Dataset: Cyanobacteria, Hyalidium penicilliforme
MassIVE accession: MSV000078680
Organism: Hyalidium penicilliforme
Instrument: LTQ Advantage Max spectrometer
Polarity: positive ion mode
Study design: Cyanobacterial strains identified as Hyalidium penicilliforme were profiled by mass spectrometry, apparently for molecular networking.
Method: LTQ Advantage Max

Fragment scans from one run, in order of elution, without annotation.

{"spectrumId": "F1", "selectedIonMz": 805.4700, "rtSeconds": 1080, "mz_array": [497.301, 549.297, 550.384, 643.394, 644.476, 659.384, 660.536, 692.257, 786.309, 787.440], "intensity_array": [30, 245, 56, 147, 41, 1000, 273, 40, 183, 71]}

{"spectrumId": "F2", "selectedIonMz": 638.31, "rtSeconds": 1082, "mz_array": [234.143, 261.904, 423.047, 441.122, 506.280, 509.071, 543.737, 566.798, 624.440, 627.370], "intensity_array": [179, 662, 1000, 125, 219, 125, 454, 303, 216, 400]}

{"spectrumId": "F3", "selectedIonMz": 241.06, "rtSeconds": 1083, "mz_array": [96.990, 99.068, 142.973, 157.169, 171.042, 185.182, 199.103, 207.182, 208.187, 223.082], "intensity_array": [141, 536, 802, 311, 464, 673, 1000, 274, 216, 260]}

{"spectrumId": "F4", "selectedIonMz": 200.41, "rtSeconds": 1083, "mz_array": [70.888, 73.968, 83.051, 87.927, 100.005, 101.973, 116.104, 130.097, 144.117, 158.067], "intensity_array": [89, 152, 47, 1000, 80, 819, 358, 140, 86, 43]}

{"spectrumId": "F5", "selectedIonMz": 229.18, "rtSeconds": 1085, "mz_array": [105.019, 107.983, 109.069, 151.070, 161.013, 172.924, 185.213, 187.075, 201.115, 211.123], "intensity_array": [179, 148, 139, 1000, 153, 374, 201, 168, 126, 545]}

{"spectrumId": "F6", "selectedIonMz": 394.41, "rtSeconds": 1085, "mz_array": [131.091, 140.070, 145.059, 168.976, 211.102, 281.107, 358.235, 359.345, 362.214, 363.244], "intensity_array": [104, 105, 132, 142, 166, 261, 566, 98, 1000, 211]}

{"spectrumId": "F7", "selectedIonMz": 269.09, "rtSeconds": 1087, "mz_array": [159.084, 171.208, 173.123, 185.163, 199.220, 213.188, 240.043, 241.121, 251.176, 254.039], "intensity_array": [229, 267, 372, 230, 339, 1000, 194, 530, 611, 216]}

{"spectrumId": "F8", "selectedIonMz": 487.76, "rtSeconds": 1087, "mz_array": [353.142, 382.362, 426.518, 427.241, 428.519, 455.360, 458.323, 469.545, 470.484, 471.897], "intensity_array": [217, 240, 222, 451, 289, 544, 311, 805, 1000, 238]}

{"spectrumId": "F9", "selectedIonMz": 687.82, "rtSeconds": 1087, "mz_array": [491.017, 560.152, 610.197, 610.956, 628.437, 652.689, 655.217, 669.218, 669.851, 670.490], "intensity_array": [191, 144, 526, 951, 124, 205, 341, 377, 192, 1000]}

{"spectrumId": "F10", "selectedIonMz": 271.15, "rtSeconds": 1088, "mz_array": [149.153, 161.049, 163.182, 177.056, 189.168, 201.167, 215.178, 239.189, 243.288, 253.226], "intensity_array": [326, 350, 295, 245, 305, 673, 1000, 338, 521, 404]}

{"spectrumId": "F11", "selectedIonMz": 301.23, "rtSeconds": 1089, "mz_array": [175.196, 189.125, 205.095, 215.134, 239.173, 241.200, 255.176, 259.164, 265.222, 283.110], "intensity_array": [92, 117, 69, 333, 86, 234, 151, 70, 133, 1000]}

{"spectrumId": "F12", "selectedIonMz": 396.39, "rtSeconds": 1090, "mz_array": [143.028, 144.987, 168.956, 211.234, 283.103, 326.286, 358.250, 360.273, 364.173, 365.301], "intensity_array": [149, 127, 119, 142, 298, 132, 428, 117, 1000, 214]}
